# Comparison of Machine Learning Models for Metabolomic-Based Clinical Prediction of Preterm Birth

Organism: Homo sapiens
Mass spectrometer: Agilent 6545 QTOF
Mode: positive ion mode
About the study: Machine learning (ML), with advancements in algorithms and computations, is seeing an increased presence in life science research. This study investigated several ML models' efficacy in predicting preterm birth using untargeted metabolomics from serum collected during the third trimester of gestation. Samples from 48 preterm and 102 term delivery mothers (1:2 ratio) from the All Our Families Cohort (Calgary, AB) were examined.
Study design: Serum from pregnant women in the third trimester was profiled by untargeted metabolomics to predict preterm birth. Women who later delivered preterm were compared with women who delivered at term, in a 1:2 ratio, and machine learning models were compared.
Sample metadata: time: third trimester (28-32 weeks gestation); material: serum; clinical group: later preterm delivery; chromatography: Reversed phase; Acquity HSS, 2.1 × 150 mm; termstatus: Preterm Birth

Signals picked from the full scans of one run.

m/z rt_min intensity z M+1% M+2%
229.104 3.84 3.7e3 1 11 -
243.083 3.84 1.2e3 - - -
97.065 3.84 7.0e2 - - -
248.127 3.84 5.7e2 - - -
246.169 3.85 1.7e3 - - -
111.080 3.85 1.2e3 - - -
240.120 3.85 7.6e2 - - -
361.172 3.85 5.0e2 - - -
188.070 3.86 3.1e3 1 11 -
245.134 3.86 8.0e2 - - -
146.059 3.86 6.4e2 - - -
236.091 3.86 5.5e2 - - -
153.090 3.86 5.0e2 - - -
181.084 3.87 2.5e3 - - -
505.300 3.87 1.2e3 - - -
307.127 3.87 1.0e3 1 26 -
168.019 3.87 9.4e2 - - -
225.073 3.87 2.2e3 - - -
142.976 3.87 9.9e2 - - -
299.145 3.88 3.2e3 1 12 -
185.114 3.88 2.0e3 - - -
215.089 3.88 1.6e3 - - -
285.129 3.88 1.1e3 - - -
202.180 3.88 1.1e3 - - -
195.062 3.88 8.0e2 - - -
122.054 3.88 7.1e2 - - -
529.292 3.88 7.0e2 - - -
524.282 3.88 5.0e2 - - -
171.101 3.89 7.2e2 - - -
115.075 3.89 5.6e2 - - -
171.065 3.89 1.9e3 - - -
257.135 3.89 7.2e2 - - -
138.091 3.90 1.9e3 - - -
236.115 3.90 9.6e2 - - -
308.109 3.90 8.4e2 - - -
310.127 3.90 7.8e2 - - -
196.096 3.90 7.0e2 - - -
309.180 3.90 5.3e2 - - -
250.083 3.90 5.0e2 - - -
191.044 3.91 9.0e2 - - -
134.546 3.91 8.6e2 - - -
215.028 3.91 8.4e2 - - -
125.523 3.91 5.8e2 - - -
273.064 3.91 5.6e2 - - -
233.126 3.91 2.0e3 - - -
258.206 3.92 5.0e2 - - -
199.058 3.92 1.6e3 - - -
330.177 3.92 1.3e3 - - -
179.127 3.92 1.1e3 - - -
104.536 3.92 7.4e2 - - -
240.158 3.92 6.0e2 - - -
374.203 3.93 2.7e3 1 20 -
243.119 3.93 1.9e3 1 16 -
295.131 3.93 1.4e3 - - -
208.094 3.93 1.3e3 - - -
521.295 3.93 5.9e2 - - -
147.041 3.94 2.6e3 - - -
144.102 3.94 2.4e3 - - -
125.107 3.94 1.2e3 - - -
101.059 3.94 5.8e2 - - -
185.012 3.94 5.4e2 - - -
225.159 3.94 3.4e3 1 14 -
289.124 3.94 1.9e3 - - -
191.029 3.94 1.3e3 - - -
190.084 3.94 1.0e3 - - -
172.096 3.94 4.9e2 - - -
105.033 3.95 1.2e3 - - -
194.117 3.95 1.0e3 - - -
88.039 3.95 1.0e3 - - -
256.116 3.95 5.5e2 - - -
182.115 3.96 2.2e3 - - -
247.078 3.96 1.9e3 - - -
206.012 3.96 1.1e3 - - -
344.226 3.96 7.6e2 - - -
121.534 3.96 6.4e2 - - -
241.068 3.96 5.5e2 - - -
123.080 3.96 3.0e3 - - -
124.076 3.96 1.5e3 - - -
176.068 3.96 1.2e3 - - -
80.507 3.96 6.6e2 - - -
255.169 3.96 6.5e2 - - -
148.562 3.96 6.0e2 - - -
170.081 3.97 2.2e3 - - -
101.020 3.97 1.9e3 - - -
303.131 3.97 1.2e3 - - -
345.177 3.97 8.6e2 - - -
342.106 3.97 7.4e2 - - -
148.112 3.97 5.0e2 - - -
343.031 3.97 4.9e2 - - -
320.124 3.97 1.5e3 - - -
203.029 3.97 8.5e2 - - -
214.045 3.97 7.6e2 - - -
207.070 3.97 6.5e2 - - -
291.167 3.98 3.3e3 1 15 -
404.214 3.98 2.1e3 - - -
211.057 3.98 1.0e3 - - -
163.039 3.98 7.4e2 - - -
183.101 3.98 2.2e3 - - -
589.319 3.98 1.7e3 1 31 -
499.251 3.98 7.4e2 - - -
229.141 3.98 6.4e2 - - -
515.282 3.99 3.3e3 1 25 -
183.063 3.99 2.4e3 - - -
478.250 3.99 1.0e3 - - -
284.159 3.99 5.0e2 - - -
557.293 3.99 5.0e2 - - -
386.203 4.00 1.2e3 - - -
654.345 4.00 1.0e3 1 43 -
137.534 4.00 9.1e2 - - -
265.104 4.00 6.7e2 - - -
167.031 4.00 5.3e2 - - -
427.230 4.00 5.0e2 - - -
189.013 4.00 2.7e3 - - -
388.219 4.00 1.4e3 1 20 -
151.073 4.00 1.3e3 - - -
764.430 4.00 9.3e2 - - -
154.049 4.00 7.4e2 - - -
127.039 4.00 5.2e2 - - -
559.308 4.01 1.4e3 1 29 -
158.048 4.01 1.4e3 - - -
192.100 4.01 5.0e2 - - -
728.381 4.02 7.2e2 1 46 -
179.067 4.02 3.2e3 - - -
305.147 4.02 6.5e2 - - -
290.158 4.02 6.5e2 - - -
226.106 4.02 5.8e2 - - -
180.099 4.03 3.1e3 1 12 -
363.161 4.03 1.2e3 - - -
287.145 4.03 6.5e2 - - -
307.161 4.03 5.5e2 - - -
239.088 4.03 3.7e3 1 12 -
255.119 4.03 1.6e3 - - -
700.387 4.03 1.5e3 1 33 -
253.104 4.04 2.6e3 1 13 -
391.156 4.04 6.2e2 - - -
308.688 4.04 5.8e2 - - -
196.058 4.04 1.6e3 - - -
667.377 4.04 6.7e2 - - -
275.144 4.05 2.0e3 - - -
154.122 4.05 7.1e2 - - -
189.050 4.05 1.3e3 - - -
251.088 4.05 9.5e2 - - -
174.112 4.06 6.8e2 - - -
213.073 4.07 2.0e3 - - -
165.048 4.07 1.2e3 - - -
524.282 4.07 9.7e2 1 34 -
101.949 4.08 1.4e3 - - -
169.085 4.08 7.1e2 - - -
155.107 4.08 6.8e2 - - -
97.065 4.08 1.1e3 - - -
95.086 4.08 9.2e2 - - -
293.185 4.08 5.4e2 - - -
211.057 4.09 2.3e3 - - -
100.075 4.09 9.4e2 - - -
229.104 4.09 2.5e3 - - -
366.237 4.09 2.1e3 1 18 -
297.129 4.09 6.1e2 - - -
320.174 4.10 5.4e2 - - -
361.181 4.10 5.0e2 - - -
128.106 4.10 2.3e3 - - -
259.114 4.10 2.3e3 - - -
441.245 4.10 1.2e3 - - -
414.198 4.10 9.1e2 1 36 -
275.079 4.10 8.4e2 - - -
115.040 4.11 7.3e2 - - -
595.327 4.11 5.6e2 - - -
160.037 4.11 5.5e2 - - -
185.078 4.12 2.5e3 - - -
289.124 4.12 2.3e3 1 12 -
640.359 4.12 1.2e3 1 25 -
127.039 4.12 7.2e2 - - -
138.054 4.12 7.1e2 - - -
113.023 4.12 6.6e2 - - -
219.098 4.12 6.5e2 - - -
167.031 4.12 5.9e2 - - -
255.083 4.12 1.0e3 - - -
616.368 4.12 7.8e2 1 38 -
594.324 4.13 1.5e3 - - -
227.125 4.13 9.4e2 - - -
161.560 4.13 7.3e2 - - -
289.151 4.13 7.1e2 - - -
260.166 4.13 6.2e2 - - -
211.143 4.13 5.6e2 - - -
127.056 4.14 1.2e3 - - -
147.030 4.14 1.1e3 - - -
172.103 4.14 1.1e3 - - -
243.083 4.14 8.7e2 - - -
177.050 4.14 5.2e2 - - -
243.138 4.14 5.0e2 - - -
202.084 4.14 9.6e2 - - -
116.106 4.14 5.0e2 - - -
186.068 4.15 9.3e2 - - -
123.092 4.15 6.1e2 - - -
95.049 4.15 5.7e2 - - -
188.069 4.15 5.0e2 - - -
163.073 4.15 3.5e3 1 11 -
251.124 4.15 1.3e3 - - -
141.091 4.15 1.2e3 - - -
307.161 4.15 5.7e2 - - -
344.193 4.16 3.4e3 1 18 -
112.533 4.16 7.4e2 - - -
245.185 4.17 3.5e3 1 12 -
221.128 4.17 2.1e3 1 12 -
189.050 4.17 1.5e3 - - -
127.074 4.17 1.3e3 - - -
257.099 4.18 1.5e3 - - -
253.154 4.18 1.2e3 - - -
183.033 4.18 7.1e2 - - -
205.085 4.18 6.5e2 - - -
99.080 4.18 5.7e2 - - -
305.147 4.18 5.6e2 - - -
125.059 4.18 5.5e2 - - -
173.080 4.18 5.2e2 - - -
202.596 4.18 5.0e2 - - -
509.271 4.19 8.4e2 - - -
612.334 4.19 7.6e2 - - -
152.036 4.19 6.8e2 - - -
221.078 4.19 4.9e2 - - -
224.029 4.19 3.3e3 1 12 -
155.012 4.19 1.7e3 - - -
165.052 4.19 1.4e3 - - -
263.051 4.19 1.4e3 - - -
77.039 4.19 1.0e3 - - -
765.415 4.19 8.9e2 1 40 -
310.058 4.19 8.6e2 - - -
259.038 4.19 6.4e2 - - -
237.072 4.19 5.7e2 - - -
875.497 4.19 5.6e2 - - -
160.133 4.20 3.4e3 - - -
811.455 4.20 2.0e3 1 39 -
670.376 4.20 1.5e3 - - -
218.012 4.20 1.1e3 - - -
113.986 4.20 7.4e2 - - -
195.062 4.20 6.5e2 - - -
839.449 4.20 6.3e2 - - -
876.486 4.20 6.2e2 - - -
199.039 4.20 5.3e2 - - -
626.350 4.20 2.3e3 1 32 -
333.146 4.20 2.1e3 1 19 -
114.128 4.20 1.3e3 - - -
653.367 4.20 1.3e3 - - -
135.080 4.20 1.0e3 - - -
345.178 4.20 7.4e2 - - -
778.446 4.20 6.7e2 - - -
723.402 4.20 5.2e2 - - -
197.115 4.21 2.4e3 1 11 -
291.167 4.21 9.1e2 - - -
227.149 4.22 7.8e2 - - -
191.029 4.22 5.9e2 - - -
407.187 4.23 8.8e2 - - -
123.080 4.24 2.9e3 1 11 -
148.562 4.24 1.8e3 - - -
301.095 4.24 1.3e3 - - -
222.148 4.24 9.9e2 - - -
453.244 4.24 5.6e2 - - -
235.094 4.24 1.9e3 - - -
345.082 4.24 5.4e2 - - -
109.101 4.24 5.0e2 - - -
402.235 4.25 3.3e3 1 21 -
166.085 4.25 6.4e2 - - -
217.097 4.25 1.5e3 - - -
129.090 4.25 1.2e3 - - -
287.145 4.25 9.3e2 - - -
116.550 4.25 6.5e2 - - -
652.366 4.26 3.6e3 - - -
193.143 4.26 1.9e3 - - -
294.085 4.26 1.2e3 - - -
364.221 4.26 8.8e2 - - -
635.350 4.26 8.6e2 1 44 -
176.068 4.26 5.3e2 - - -
136.562 4.26 5.0e2 - - -
253.140 4.27 1.2e3 - - -
361.151 4.27 7.8e2 - - -
207.062 4.28 1.3e3 - - -
705.392 4.28 1.2e3 1 43 -
175.073 4.28 7.0e2 - - -
501.293 4.28 1.4e3 - - -
179.154 4.28 8.2e2 - - -
162.127 4.28 5.5e2 - - -
231.059 4.29 5.5e2 - - -
245.135 4.29 3.4e3 1 10 -
208.094 4.29 1.5e3 - - -
177.051 4.29 1.4e3 - - -
269.098 4.29 6.5e2 - - -
227.088 4.30 2.4e3 - - -
273.130 4.30 8.9e2 - - -
738.421 4.30 5.7e2 - - -
109.064 4.30 5.1e2 - - -
175.034 4.30 2.9e3 - - -
169.085 4.30 1.8e3 - - -
152.070 4.30 1.4e3 - - -
123.091 4.30 6.3e2 - - -
135.080 4.31 1.5e3 - - -
879.500 4.31 8.8e2 - - -
234.109 4.31 1.8e3 - - -
224.127 4.31 7.4e2 - - -
194.115 4.31 6.6e2 - - -
319.167 4.31 5.4e2 - - -
363.197 4.32 3.0e3 1 17 -
267.120 4.32 1.7e3 - - -
737.418 4.32 1.3e3 - - -
552.313 4.32 9.4e2 - - -
781.444 4.32 9.2e2 - - -
923.526 4.32 6.6e2 - - -
372.219 4.32 5.7e2 - - -
432.278 4.33 5.9e2 - - -
456.249 4.33 7.6e2 - - -
254.174 4.33 5.9e2 - - -
211.132 4.34 5.5e2 - - -
878.497 4.34 2.0e3 - - -
283.114 4.34 8.1e2 - - -
441.738 4.34 6.8e2 - - -
733.329 4.34 5.4e2 2 68 -
214.105 4.35 1.9e3 - - -
263.149 4.35 1.3e3 - - -
174.068 4.35 1.3e3 - - -
400.219 4.35 1.2e3 - - -
386.203 4.35 7.2e2 - - -
176.065 4.35 5.6e2 - - -
196.050 4.35 5.0e2 - - -
136.075 4.35 7.0e2 - - -
275.138 4.35 5.9e2 - - -
560.311 4.35 5.1e2 - - -
154.086 4.36 3.7e3 1 13 -
189.050 4.36 6.3e2 - - -
764.436 4.37 1.2e3 - - -
196.094 4.37 1.8e3 - - -
419.756 4.37 9.3e2 - - -
114.091 4.37 6.5e2 - - -
111.080 4.37 5.9e2 - - -
620.339 4.38 6.0e2 1 44 -
217.098 4.38 5.2e2 - - -
763.434 4.39 2.6e3 - - -
120.055 4.39 7.9e2 - - -
303.167 4.39 8.4e2 - - -
293.083 4.40 2.3e3 1 12 -
451.213 4.40 5.8e2 - - -
420.257 4.40 5.3e2 - - -
303.140 4.40 1.9e3 1 17 -
235.070 4.40 9.8e2 - - -
377.176 4.40 7.1e2 - - -
816.460 4.40 6.9e2 - - -
161.057 4.40 6.9e2 - - -
150.091 4.41 5.0e2 - - -
269.186 4.41 5.4e2 - - -
525.267 4.41 4.9e2 - - -
224.097 4.42 7.1e2 - - -
284.146 4.42 6.5e2 - - -
252.066 4.42 3.6e3 1 13 -
477.305 4.42 1.9e3 1 35 -
361.182 4.42 1.3e3 1 32 -
230.084 4.43 2.0e3 1 22 -
255.119 4.43 1.5e3 - - -
506.276 4.43 1.0e3 - - -
225.073 4.44 2.1e3 - - -
183.101 4.44 1.4e3 - - -
111.116 4.44 7.3e2 - - -
172.133 4.44 6.3e2 - - -
497.272 4.44 1.9e3 2 50 -
486.280 4.45 7.0e2 - - -
475.290 4.45 9.5e2 2 60 -
258.131 4.46 7.4e2 - - -
663.381 4.46 6.8e2 - - -
248.125 4.46 5.4e2 - - -
528.289 4.46 4.9e2 - - -
455.261 4.46 3.4e3 1 26 -
171.099 4.46 1.6e3 - - -
219.062 4.46 8.2e2 - - -
746.419 4.46 6.5e2 - - -
506.778 4.46 5.8e2 - - -
498.275 4.46 5.2e2 - - -
251.087 4.47 1.1e3 - - -
139.075 4.47 7.9e2 - - -
207.098 4.47 1.5e3 - - -
209.114 4.47 1.4e3 - - -
257.098 4.47 1.2e3 - - -
177.050 4.47 5.7e2 - - -
989.565 4.48 1.3e3 1 51 -
254.174 4.48 7.7e2 - - -
285.130 4.48 7.0e2 - - -
546.215 4.48 6.6e2 2 50 -
476.300 4.48 6.1e2 - - -
155.106 4.48 5.5e2 - - -
927.527 4.48 5.3e2 - - -
565.189 4.49 1.1e3 2 48 -
874.502 4.49 1.9e3 - - -
973.562 4.49 7.4e2 - - -
242.107 4.49 5.5e2 - - -
483.285 4.49 5.5e2 - - -
407.223 4.50 1.9e3 1 18 -
553.307 4.50 1.3e3 2 41 -
240.179 4.50 1.1e3 - - -
331.171 4.50 5.9e2 - - -
185.128 4.50 1.7e3 - - -
254.136 4.50 9.8e2 - - -
223.153 4.50 5.1e2 - - -
120.080 4.51 7.2e2 - - -
344.193 4.51 6.5e2 - - -
91.504 4.51 5.2e2 - - -
615.847 4.51 5.2e2 - - -
